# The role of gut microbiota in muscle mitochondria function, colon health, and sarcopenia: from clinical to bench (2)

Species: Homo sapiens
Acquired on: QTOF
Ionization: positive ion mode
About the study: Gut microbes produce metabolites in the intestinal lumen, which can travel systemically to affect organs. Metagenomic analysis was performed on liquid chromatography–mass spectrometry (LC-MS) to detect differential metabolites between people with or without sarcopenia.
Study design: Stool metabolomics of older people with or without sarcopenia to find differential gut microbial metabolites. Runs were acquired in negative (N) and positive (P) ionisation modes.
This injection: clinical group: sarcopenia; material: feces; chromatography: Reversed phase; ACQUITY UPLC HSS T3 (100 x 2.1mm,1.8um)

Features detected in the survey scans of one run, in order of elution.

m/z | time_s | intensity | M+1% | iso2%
70.1 | 51 | 1.6e3 | - | -
245.1 | 51 | 5.1e2 | - | -
198.1 | 52 | 1.8e3 | - | -
268.1 | 52 | 1.5e3 | - | -
274.1 | 52 | 9.8e2 | - | -
243.0 | 52 | 8.2e2 | - | -
75.1 | 53 | 9.5e2 | - | -
226.0 | 53 | 4.0e2 | - | -
405.0 | 53 | 4.0e2 | - | -
437.0 | 53 | 3.7e2 | - | -
417.0 | 54 | 1.9e3 | 19 | 24
385.0 | 54 | 1.6e3 | 32 | -
225.0 | 54 | 1.3e3 | - | -
83.5 | 54 | 1.3e3 | - | -
122.5 | 54 | 1.3e3 | - | -
262.1 | 54 | 1.2e3 | - | -
275.0 | 54 | 1.1e3 | - | -
339.0 | 54 | 1.0e3 | - | -
117.0 | 54 | 9.5e2 | - | -
539.0 | 54 | 9.3e2 | - | -
461.0 | 54 | 8.8e2 | - | -
74.0 | 54 | 8.1e2 | - | -
226.1 | 54 | 7.2e2 | - | -
477.0 | 54 | 7.1e2 | - | -
317.0 | 54 | 6.6e2 | - | -
555.0 | 54 | 5.8e2 | - | -
421.0 | 54 | 5.3e2 | - | -
354.9 | 54 | 4.5e2 | - | -
433.0 | 54 | 4.0e2 | - | -
75.0 | 54 | 1.9e3 | - | -
156.1 | 54 | 1.6e3 | - | -
333.0 | 54 | 1.5e3 | - | -
82.0 | 54 | 1.4e3 | - | -
181.0 | 54 | 1.3e3 | - | -
323.0 | 54 | 1.1e3 | 30 | -
74.5 | 54 | 1.1e3 | - | -
114.1 | 54 | 1.0e3 | - | -
103.1 | 54 | 8.8e2 | - | -
89.1 | 54 | 6.9e2 | - | -
103.0 | 54 | 6.5e2 | - | -
76.0 | 54 | 3.7e2 | - | -
75.5 | 54 | 3.4e2 | - | -
243.0 | 55 | 1.9e3 | - | -
200.1 | 55 | 6.7e2 | - | -
200.2 | 55 | 5.8e2 | - | -
130.5 | 55 | 5.3e2 | - | -
263.0 | 55 | 5.2e2 | - | -
117.1 | 55 | 3.9e2 | - | -
197.0 | 55 | 3.8e2 | - | -
119.0 | 55 | 3.7e2 | - | -
134.0 | 55 | 3.6e2 | - | -
185.2 | 55 | 4.1e2 | - | -
63.0 | 55 | 4.0e2 | - | -
127.1 | 55 | 3.5e2 | - | -
98.5 | 56 | 7.8e2 | - | -
257.1 | 56 | 3.0e2 | - | -
242.0 | 56 | 1.7e3 | - | -
215.0 | 56 | 6.3e2 | - | -
204.1 | 56 | 4.3e2 | - | -
168.1 | 56 | 3.7e2 | - | -
217.0 | 56 | 3.0e2 | - | -
51.5 | 57 | 9.8e2 | - | -
236.2 | 57 | 7.7e2 | - | -
368.0 | 57 | 4.9e2 | - | -
182.1 | 57 | 4.2e2 | - | -
244.0 | 57 | 3.5e2 | - | -
150.0 | 57 | 2.2e2 | - | -
132.1 | 57 | 1.6e3 | - | -
352.0 | 57 | 1.5e3 | 27 | 20
180.0 | 57 | 8.8e2 | - | -
195.0 | 57 | 8.7e2 | - | -
152.1 | 57 | 5.4e2 | - | -
213.1 | 57 | 4.1e2 | - | -
51.0 | 57 | 4.1e2 | - | -
410.0 | 57 | 3.6e2 | - | -
165.1 | 58 | 1.9e3 | - | -
123.1 | 58 | 1.7e3 | - | -
124.0 | 58 | 1.7e3 | - | -
99.0 | 58 | 1.5e3 | - | -
246.2 | 58 | 1.4e3 | - | -
131.1 | 58 | 9.0e2 | - | -
378.2 | 58 | 6.4e2 | - | -
116.1 | 58 | 5.8e2 | - | -
137.5 | 58 | 4.6e2 | - | -
360.2 | 58 | 3.5e2 | - | -
183.1 | 58 | 2.8e2 | - | -
61.0 | 58 | 1.2e3 | - | -
140.1 | 58 | 1.1e3 | - | -
124.1 | 58 | 6.9e2 | - | -
223.0 | 58 | 5.4e2 | - | -
227.1 | 58 | 4.9e2 | - | -
153.1 | 58 | 4.9e2 | - | -
62.0 | 58 | 4.2e2 | - | -
116.1 | 58 | 3.1e2 | - | -
201.2 | 59 | 9.8e2 | - | -
271.0 | 59 | 6.8e2 | - | -
83.0 | 59 | 3.5e2 | - | -
135.0 | 59 | 3.4e2 | - | -
55.1 | 59 | 7.1e2 | - | -
135.1 | 59 | 6.0e2 | - | -
